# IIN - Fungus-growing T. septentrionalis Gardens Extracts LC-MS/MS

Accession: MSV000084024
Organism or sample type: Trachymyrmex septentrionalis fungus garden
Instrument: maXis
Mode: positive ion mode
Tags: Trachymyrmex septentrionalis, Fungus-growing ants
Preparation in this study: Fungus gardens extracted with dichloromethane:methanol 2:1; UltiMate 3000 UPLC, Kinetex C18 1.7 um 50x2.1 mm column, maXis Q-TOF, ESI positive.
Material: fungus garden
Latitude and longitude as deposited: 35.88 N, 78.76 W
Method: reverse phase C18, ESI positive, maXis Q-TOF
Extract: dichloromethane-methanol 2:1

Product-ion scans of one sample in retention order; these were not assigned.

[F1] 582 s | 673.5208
177.0894	100
178.0928	7
193.1206	47
249.1518	4
265.1768	31
337.2346	40
338.2366	14
353.2712	10
425.3167	8
497.3760	11
547.3886	3
670.4986	6
671.4898	5

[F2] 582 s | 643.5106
177.0892	100
178.0910	3
193.1200	53
209.1592	3
249.1457	4
265.1778	7
337.2351	59
338.2358	10
353.2599	7
365.1935	12
497.3841	24
498.3813	5

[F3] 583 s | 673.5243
165.0899	5
177.0880	100
178.0900	18
179.1054	7
193.1224	20
223.0413	5
265.1721	26
266.1716	11
337.2316	44
338.2350	7
425.3188	9
497.3718	14
670.4897	10
671.5019	9

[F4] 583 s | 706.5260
143.0835	10
177.0889	11
227.0467	10
288.1201	10
362.1898	19
426.2890	42
427.2924	12
494.3582	9
552.4235	9
594.3946	26
595.4007	9
596.4194	14
704.4843	8
706.5238	100

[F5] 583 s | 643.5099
177.0581	4
177.0877	100
178.0957	8
193.1195	37
194.1198	7
209.1483	5
265.1722	3
337.2361	60
338.2420	13
353.2668	9
365.1888	28
366.1971	5
497.3807	21
498.3870	9

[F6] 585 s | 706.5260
125.9620	10
177.0876	13
240.1582	10
288.1225	14
318.2111	10
362.1984	8
392.2708	8
400.2411	8
418.2595	12
426.2988	25
436.2692	8
594.4185	26
595.4019	16
706.5256	100

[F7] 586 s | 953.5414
163.1107	43
201.0723	21
205.1239	21
231.1068	18
415.1715	29
527.3090	17
563.2317	100
564.2185	52
564.2737	22
619.2845	93
620.2888	33
675.3528	93
731.4109	78
732.4092	28

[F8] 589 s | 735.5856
233.1336	13
279.1360	47
280.1394	11
297.1524	16
391.2618	100
392.2563	22
409.2753	38
521.3989	31
540.4069	9
651.5219	9
651.5502	9
652.5446	17
732.4048	15
735.5876	9

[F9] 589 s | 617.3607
109.1015	12
163.1103	20
177.0733	13
219.1749	100
220.1785	45
260.1758	19
351.1229	39
405.4291	14
449.7299	18
475.9973	17
521.1055	12
540.0056	15
577.2127	19
615.5499	24

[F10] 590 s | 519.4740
142.1267	15
147.0618	17
152.0769	11
155.1447	12
159.1196	10
168.0014	13
297.2708	18
352.8858	10
355.2109	10
472.2371	14
476.2511	10
517.4080	8
517.4756	12
519.4724	100

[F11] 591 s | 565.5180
121.1007	38
204.1810	41
250.2515	35
251.1872	29
252.2673	28
255.1623	33
264.2667	79
275.1557	29
310.3728	37
311.3207	40
318.1786	31
327.3494	45
518.4617	32
563.4944	100

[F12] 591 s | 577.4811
96.0790	7
120.0570	6
147.0424	21
159.1131	6
201.1261	6
247.2118	5
277.2130	5
310.0739	5
311.0970	5
408.3460	4
574.5269	4
575.4539	5
575.5527	7
577.4780	100

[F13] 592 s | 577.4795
109.1032	9
148.0540	5
149.0996	5
161.1301	5
176.1102	6
189.1531	5
194.1333	6
245.0479	5
282.2965	5
285.2142	5
338.1944	9
512.2882	5
574.5186	8
577.4818	100

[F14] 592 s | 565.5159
121.0616	10
175.0756	13
206.1894	12
251.2597	13
252.2778	9
264.2629	10
265.2593	11
282.2711	19
282.2944	12
284.2889	10
298.1105	9
562.5450	9
563.5164	33
565.5107	100

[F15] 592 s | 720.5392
234.1537	6
278.1407	14
324.1467	16
390.2646	6
436.2587	10
437.2715	7
452.2959	11
454.2776	6
496.2893	24
497.3030	5
548.3964	19
608.4081	55
609.4200	27
720.5390	100

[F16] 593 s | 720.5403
234.1503	7
278.1415	9
280.1609	4
324.1498	8
325.1482	6
390.2528	10
436.2738	10
452.3109	5
496.2891	21
548.3882	5
608.4136	53
609.4130	15
717.5203	5
720.5394	100

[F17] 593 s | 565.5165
112.1169	8
119.9558	10
147.0486	9
180.0956	10
206.1934	14
264.2717	11
266.1873	12
275.1638	7
413.2874	8
480.5244	9
521.4702	11
562.3474	8
563.5067	13
565.5224	100

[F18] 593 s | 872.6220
178.1271	4
288.1599	4
334.1663	5
344.1504	4
360.1365	5
362.1575	7
363.1553	5
700.4581	5
812.5805	8
812.6182	7
813.6165	9
814.5965	6
870.5958	16
872.6155	100

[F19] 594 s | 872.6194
109.1036	3
175.1451	3
271.1629	3
316.1537	4
362.1551	4
363.1758	5
700.4422	3
761.4861	3
812.5778	9
813.5711	7
813.6575	4
841.5502	3
870.6046	12
872.6175	100

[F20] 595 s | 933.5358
434.2120	21
532.2078	23
533.2518	26
577.2473	31
592.2669	38
605.2250	24
618.2469	64
636.2499	38
915.5183	100
916.5276	37
930.6120	45
931.1155	67
931.6378	43
933.5300	68

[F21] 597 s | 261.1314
146.0955	8
163.0824	6
183.0899	9
185.8982	10
187.1540	9
207.0262	8
210.8749	5
219.1236	8
245.1230	4
248.1316	7
259.1894	11
261.1319	100

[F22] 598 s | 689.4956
207.1736	3
263.1082	3
353.1176	3
357.0860	3
383.7710	3
465.2539	6
521.3182	3
577.3711	36
578.3762	10
579.3837	3
623.5648	3
633.4509	3
687.5449	4
689.4952	100

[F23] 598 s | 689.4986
167.0640	4
173.1390	3
183.0359	3
187.0851	4
206.1569	4
361.1428	3
465.2426	6
466.2531	9
577.2957	5
577.3677	42
578.3640	8
579.3763	3
687.5364	7
689.4949	100

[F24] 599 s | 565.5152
109.0979	6
115.9662	6
155.1174	7
251.2000	5
282.2755	7
310.3175	11
323.1776	5
350.1234	5
459.3904	5
533.4985	8
562.3347	5
563.5122	9
563.5422	8
565.5150	100

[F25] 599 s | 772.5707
131.0819	10
194.1276	35
195.0040	9
207.1369	10
322.2115	9
323.2112	11
335.2182	49
336.2230	26
391.2791	36
424.2711	8
425.2599	8
519.3700	9
520.3697	9
772.5698	100

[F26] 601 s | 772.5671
194.1324	21
224.0804	14
238.1517	12
335.2195	93
391.2838	26
392.2784	20
448.2828	14
499.3365	13
519.3574	18
521.3606	16
572.4787	13
575.4167	15
731.5841	12
772.5646	100

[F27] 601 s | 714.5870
151.0759	33
156.1065	16
169.0494	16
173.1169	16
187.1527	19
197.0768	17
221.0105	15
221.0458	30
223.0640	23
231.1205	17
241.0708	100
257.2308	19
457.2441	16
573.4877	23

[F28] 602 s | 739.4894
123.1170	11
149.1302	7
189.1215	4
263.2309	9
279.1311	9
279.2320	5
391.2527	8
393.2580	5
410.2595	4
521.3958	11
599.5005	36
600.5211	12
601.5182	5
739.4852	100

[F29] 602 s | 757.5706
194.9989	4
312.2240	3
431.2476	9
475.2784	3
515.3818	6
516.3813	3
533.3114	4
533.3435	3
544.3612	3
621.4981	3
645.4399	8
646.4516	6
755.5406	3
757.5743	100

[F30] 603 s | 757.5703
120.9627	3
149.1387	3
179.0583	4
195.0084	11
232.2132	5
432.2292	6
463.3456	6
515.3790	6
543.3790	4
633.4357	4
645.4515	13
646.3927	4
755.5298	5
757.5634	100

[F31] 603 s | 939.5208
553.2061	20
555.1752	21
556.2018	53
569.2031	22
610.2890	21
611.2250	21
611.2480	24
641.2392	60
642.2416	100
643.2504	18
921.5066	34
922.5087	18
923.5239	19
939.5205	73

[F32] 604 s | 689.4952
123.0805	2
197.0847	2
223.0607	2
353.1221	3
447.2513	2
449.2481	2
465.2455	10
466.2515	2
467.2625	4
577.3724	38
578.3717	17
579.3893	18
580.3840	4
689.4971	100

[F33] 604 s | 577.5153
193.0568	13
215.0502	9
221.0833	9
239.1156	9
297.1711	46
297.2049	10
298.1743	18
490.4014	10
535.4125	13
539.4494	22
541.4526	16
575.4962	8
575.5400	12
577.5132	100

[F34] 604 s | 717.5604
109.1031	15
113.0694	14
125.1012	17
179.0669	18
197.0850	16
231.2118	13
241.0778	14
257.2331	20
313.0754	13
373.2914	14
647.4121	14
648.5605	14
715.5543	15
717.5690	100

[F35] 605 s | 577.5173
167.0387	40
173.0025	16
181.0163	18
191.0681	16
195.0691	25
203.0236	17
209.0657	17
209.0911	19
297.1707	90
367.2040	18
541.4625	19
575.4526	18
575.5012	35
577.5106	100

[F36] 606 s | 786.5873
174.1461	15
263.2106	14
279.0867	13
297.0912	21
298.1535	13
305.1394	16
462.3576	14
516.3454	14
575.5109	13
672.4445	15
783.1992	20
783.8900	15
784.5743	67
786.5839	100

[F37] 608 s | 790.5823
165.1261	9
179.0000	8
209.1142	8
287.2344	9
300.1844	8
319.0822	8
544.4520	9
575.5231	10
648.1616	8
678.4566	13
679.4554	13
786.5676	14
787.5995	11
790.5884	100

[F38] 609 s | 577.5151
106.0659	13
115.9658	16
154.1189	15
185.0071	11
220.0963	11
223.0832	14
240.9867	11
247.0496	15
296.1298	11
341.1744	12
559.4559	11
575.3995	11
575.5005	21
577.5128	100

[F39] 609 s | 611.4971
149.0420	9
202.0408	7
226.0428	8
247.2161	6
299.0531	6
310.3070	7
333.2037	100
334.1612	9
334.2028	27
335.2071	11
420.9219	7
608.3929	7
609.2708	7
611.4933	22

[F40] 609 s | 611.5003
145.1017	6
195.0667	6
212.1102	7
239.0936	13
253.2593	7
262.1547	6
281.0488	12
283.1995	8
331.1923	9
333.2039	100
334.2029	14
355.0701	24
608.6055	7
611.5087	12

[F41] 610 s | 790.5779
109.1036	10
162.1008	9
190.0132	9
211.1511	8
221.1526	8
279.0801	10
337.2793	8
389.0903	8
679.4629	13
679.5070	9
786.5583	12
787.0483	18
787.5750	17
790.5858	100

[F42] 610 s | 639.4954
182.1653	6
209.0658	5
211.1387	5
215.1797	6
245.2245	6
279.1639	6
283.2664	7
314.2632	6
337.2728	10
359.2496	5
365.1976	6
379.2503	5
386.3850	8
639.5008	100

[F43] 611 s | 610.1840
149.0433	17
167.0574	22
221.0854	42
239.0933	28
267.0043	38
267.9939	19
281.0510	43
282.0514	19
285.0105	81
299.0595	29
333.2038	34
355.0680	100
356.0701	35
357.0679	25

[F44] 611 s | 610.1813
147.0630	16
149.0475	19
167.0543	18
221.0855	34
239.0941	35
267.0000	34
267.9963	17
281.0513	29
285.0117	47
299.0622	46
333.1996	37
355.0666	100
356.0712	41
400.9839	21

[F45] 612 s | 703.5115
167.9972	10
190.1223	25
210.2270	11
217.1242	13
245.1139	18
286.1412	13
304.1516	25
322.1655	42
350.1607	20
351.1650	10
434.3005	19
591.3975	35
592.4035	19
703.5073	100

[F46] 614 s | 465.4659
109.1061	16
109.1161	15
121.1007	33
127.1103	9
138.1388	10
191.1808	19
255.2343	16
269.0580	8
298.2740	10
299.0669	10
372.2354	9
435.2769	10
463.2205	12
465.4713	100

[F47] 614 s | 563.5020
100.1159	16
115.0755	16
115.9620	12
149.0957	15
177.1711	15
295.0965	14
309.1161	14
379.2082	14
401.2270	13
421.3707	14
561.3136	45
561.3765	15
561.5302	17
563.5018	100

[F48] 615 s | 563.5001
101.0791	19
123.1162	17
154.0614	19
209.0658	15
223.0858	14
254.9850	14
282.2726	19
284.9979	17
383.0887	16
460.9672	15
535.3724	14
561.2996	21
561.3559	32
563.4944	100

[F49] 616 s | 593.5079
107.0732	7
161.9657	5
173.1411	6
313.2781	6
504.2523	5
590.4745	5
590.5152	6
590.5777	7
591.3184	8
591.3625	6
591.4127	7
591.4901	11
591.5300	10
593.5165	100

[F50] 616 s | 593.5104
95.0854	3
130.1151	5
164.9236	3
226.9942	3
279.0996	3
287.0944	4
310.3089	6
323.1866	3
334.1421	4
483.3038	3
590.4858	4
591.2503	3
591.4910	10
593.5117	100

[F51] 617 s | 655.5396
115.9661	17
189.1001	14
379.2039	14
591.5309	39
619.5297	15
620.5146	18
637.5327	100
637.5974	14
638.5250	26
639.5335	16
652.5280	17
653.5139	27
653.5844	22
655.5361	14

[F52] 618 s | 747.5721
195.0027	72
204.1221	10
366.3355	9
433.3088	17
493.3395	17
505.3420	9
616.4539	16
617.4482	20
731.6307	9
743.4979	13
744.5002	17
745.4777	10
745.5307	13
747.5702	100

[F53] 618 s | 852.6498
95.0828	7
207.1674	10
217.1466	8
263.1169	7
275.1629	7
313.1313	10
352.3050	9
371.2282	7
393.2521	8
488.4729	7
580.4027	7
797.5791	8
817.6458	7
852.6542	100

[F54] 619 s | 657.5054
115.0790	5
173.1335	5
279.2359	7
347.1752	6
379.2107	100
380.2137	17
433.2411	5
591.5497	5
602.0627	7
613.4862	5
619.5198	8
637.5349	17
638.5367	16
655.3992	6

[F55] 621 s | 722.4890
439.2056	6
495.2650	25
496.2706	10
551.3330	28
552.3342	9
607.3921	22
608.3922	10
663.4529	13
664.4618	5
685.4360	100
686.4375	5

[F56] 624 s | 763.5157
98.0810	13
101.0735	100
102.0751	19
168.0606	10
185.0430	16
253.1012	11
465.3158	10
495.2566	25
551.3229	16
587.4288	11
649.5046	10
671.5553	10
720.4492	10
760.5175	10

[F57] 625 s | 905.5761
135.1122	8
153.1297	8
245.0997	9
418.7965	8
519.3391	10
593.2922	10
607.2587	8
608.2399	8
625.2610	12
887.5734	10
888.5545	10
901.5326	10
903.6088	16
905.5863	100

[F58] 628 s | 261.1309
108.9841	10
115.9610	10
167.0716	9
174.8618	4
192.8646	6
202.8671	8
206.1358	7
210.8782	7
215.8867	11
241.1734	4
261.1322	100

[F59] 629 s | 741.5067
135.1188	4
150.0966	4
172.1102	3
183.1743	3
189.1780	3
203.1776	7
252.1679	5
375.1920	3
513.3564	2
599.5185	5
600.5373	5
615.3788	3
652.9877	3
741.5075	100

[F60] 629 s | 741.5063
209.1260	2
263.2338	4
313.3030	2
327.2926	3
359.0306	4
391.2758	7
489.4799	2
598.4217	2
600.5101	4
601.4974	2
679.1964	3
686.4286	2
706.1693	3
741.5042	100

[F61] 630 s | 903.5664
515.2466	36
563.2280	52
564.2314	26
575.2634	79
623.2522	92
624.2530	68
625.2548	58
626.2661	44
660.2717	25
661.3029	100
662.3071	50
885.5524	34
901.5372	70
903.5544	82

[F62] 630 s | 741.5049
115.9634	4
141.1492	4
174.1395	4
175.1154	3
242.1301	4
337.2573	4
338.2708	4
365.1858	4
391.3171	4
575.5058	3
599.5150	3
605.4934	3
642.3851	3
741.5046	100

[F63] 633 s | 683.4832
187.1534	6
234.0300	5
248.0258	5
371.2197	5
409.2489	5
426.3889	5
495.2682	4
496.2535	5
591.2828	5
607.3857	6
615.4970	100
616.4962	37
617.5024	9
681.2648	8

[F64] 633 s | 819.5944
236.0285	9
294.0805	10
295.0905	6
707.4805	8
708.4947	8
715.5359	6
721.4982	7
752.4560	7
816.9004	15
817.5104	7
817.5766	47
817.6466	10
817.7154	12
819.5939	100

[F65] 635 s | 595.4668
147.1275	14
156.0959	10
176.0219	12
311.2892	11
317.1736	100
318.1573	15
318.1873	28
423.1566	12
489.1673	11
592.5420	12
592.5857	10
593.5376	13
593.5928	20
595.4661	11

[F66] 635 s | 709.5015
495.2731	16
496.2675	11
551.3303	31
607.3829	26
641.5082	100
642.4782	13
642.5179	49
643.5251	12
663.3889	13
663.4556	18
687.1113	8
706.6001	13
707.1694	13
707.5796	15

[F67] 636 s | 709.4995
140.0699	10
425.2640	9
495.2713	11
496.2701	11
505.9797	9
551.3217	19
607.3841	15
619.5107	8
641.5083	100
642.5058	65
643.5056	13
663.4727	11
705.6973	10
705.7817	11

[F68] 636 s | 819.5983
164.1065	6
203.1084	6
266.0568	8
372.2261	5
382.1902	5
408.2826	12
571.4981	5
578.4028	6
615.4353	6
707.4543	6
787.1994	6
816.5858	6
817.5715	26
819.5874	100

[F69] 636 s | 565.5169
115.9627	5
117.9606	6
133.9779	5
251.0450	3
282.2811	4
310.3124	5
330.8518	3
484.9616	3
533.4908	4
549.5007	5
562.6129	3
563.3552	3
563.5453	7
565.5181	100

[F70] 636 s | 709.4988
225.0968	12
311.1458	13
495.2727	35
551.3313	33
607.3994	42
641.5124	100
642.5172	74
643.5114	12
663.4699	13
664.4596	15
706.6046	13
707.5356	12
707.6065	17
707.6539	12

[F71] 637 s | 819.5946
193.0038	9
229.0279	8
255.2315	8
267.0801	9
355.0671	8
545.3999	8
682.2969	10
707.4573	16
815.6640	8
816.8948	8
817.5700	23
817.6310	14
817.6746	12
819.5929	100

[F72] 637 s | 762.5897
143.0569	16
195.0013	72
201.0964	16
335.2939	21
392.2910	36
448.3423	22
604.4468	16
606.4825	18
621.4858	21
650.4529	17
651.4576	16
694.5974	26
695.6041	22
762.5999	100

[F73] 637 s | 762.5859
185.1348	11
288.1294	14
380.2105	23
420.2693	15
494.3443	20
521.3293	12
600.5048	12
606.4846	14
607.4713	12
650.4692	17
694.6096	35
695.5986	21
719.4511	11
762.5906	100

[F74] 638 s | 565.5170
117.9594	2
135.1159	2
154.0903	2
226.2248	2
252.2672	2
264.2598	2
289.1877	2
356.0530	3
533.4976	2
535.1362	2
562.3558	2
563.3651	3
563.5159	4
565.5140	100

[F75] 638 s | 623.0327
287.9412	11
331.9548	17
373.9615	13
393.9692	27
413.9858	15
415.9742	20
455.9885	24
475.9967	39
477.9883	24
540.0056	100
558.0176	33
565.5178	13
621.5001	23
623.0329	84

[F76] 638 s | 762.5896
164.0080	20
195.0015	17
197.0657	10
234.1510	17
306.1358	13
365.1912	10
408.2063	12
494.3386	19
606.4746	36
650.4584	36
694.6053	15
719.4602	13
760.5716	11
762.5922	100

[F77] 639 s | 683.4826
140.9677	5
174.0081	5
175.1441	4
187.1373	4
212.9309	6
245.1530	5
281.1479	5
313.2718	4
425.0299	4
559.4725	6
615.4969	100
615.5743	4
616.5004	28
617.5036	9

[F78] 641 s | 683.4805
115.9665	13
129.9933	13
151.0757	12
193.1235	13
265.2498	12
313.2787	13
335.2602	19
336.2877	14
352.3051	15
506.3657	15
615.4924	100
616.4922	57
671.0151	13
681.5341	14

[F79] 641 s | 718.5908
108.0511	10
117.9596	8
129.0877	7
162.1306	7
175.1356	7
195.0048	7
201.1355	9
262.0753	7
333.1225	6
367.2080	6
409.2575	6
715.6554	7
716.5665	6
718.5903	100

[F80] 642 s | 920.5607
503.2485	7
518.2288	11
531.2510	19
532.2380	8
591.2635	100
592.2614	38
593.2723	13
641.2849	8
659.2909	14
677.3026	26
678.2939	23
917.6677	11
918.6396	7
920.5603	33

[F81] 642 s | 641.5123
158.0145	11
177.0498	13
219.1027	13
241.1944	13
316.1844	14
356.2801	11
359.2562	23
365.2382	15
383.2054	20
442.3414	13
473.0204	11
475.4166	11
496.1933	16
641.5089	100

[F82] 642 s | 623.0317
331.9585	25
345.2003	16
351.9542	17
393.9710	30
395.9624	19
415.9753	18
455.9842	23
475.9946	29
477.9902	40
540.0075	100
540.9985	15
558.0163	52
619.5148	15
623.0377	82

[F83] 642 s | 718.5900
116.9440	86
151.1520	91
173.1342	100
174.9904	76
195.0042	75
335.1676	82
339.2629	71
352.2456	94
435.8136	66
444.2804	64
490.4932	66
548.4849	75
715.6215	82
716.5906	70

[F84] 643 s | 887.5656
127.0658	17
195.1231	17
459.3313	15
515.3535	15
533.2564	31
550.2524	19
575.2675	16
592.2647	47
593.2744	100
593.3243	24
594.2696	34
609.2701	22
611.2645	31
887.5577	73

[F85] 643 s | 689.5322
98.9773	15
189.1323	16
193.1241	14
233.2198	14
265.1986	16
321.2595	16
433.2881	22
465.2717	21
496.4510	14
686.4157	17
686.4805	15
686.7979	38
687.4742	43
689.5287	100

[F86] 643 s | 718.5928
113.0976	7
248.0893	6
307.2043	6
423.3314	7
495.2596	7
599.5125	7
606.4562	12
629.5935	8
634.9963	6
677.5759	7
697.2152	6
715.5464	7
715.5981	13
718.5987	100

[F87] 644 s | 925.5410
539.2346	14
542.2282	30
551.2437	12
571.2643	12
592.2698	12
597.2493	23
614.2530	12
627.2625	18
628.2656	19
629.2821	13
907.5301	33
908.5410	18
923.6593	13
925.5400	100

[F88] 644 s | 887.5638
365.1972	9
371.0310	10
533.2669	17
549.2396	11
592.2589	21
593.2764	21
608.2512	15
609.2823	27
611.2411	55
612.2581	11
751.5542	9
822.6339	9
871.5747	9
887.5673	100

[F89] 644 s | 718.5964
135.1199	11
179.0417	12
213.0816	13
227.1327	13
299.2705	15
331.1351	12
361.2453	12
427.3936	13
444.2720	13
525.8504	13
565.5169	12
583.3696	13
715.5525	20
718.5903	100

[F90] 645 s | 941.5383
444.3024	16
556.4587	15
558.2065	13
631.2491	14
640.4255	11
661.2286	11
699.2830	100
700.2715	20
909.5054	12
910.5085	15
923.5290	17
924.5387	25
938.6606	15
939.6577	12

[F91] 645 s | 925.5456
527.2089	39
539.2488	30
542.2297	92
543.2283	37
551.2455	25
597.2474	51
598.2421	21
627.2565	51
628.2661	79
629.2789	34
907.5383	59
908.5276	33
909.5305	20
925.5472	100
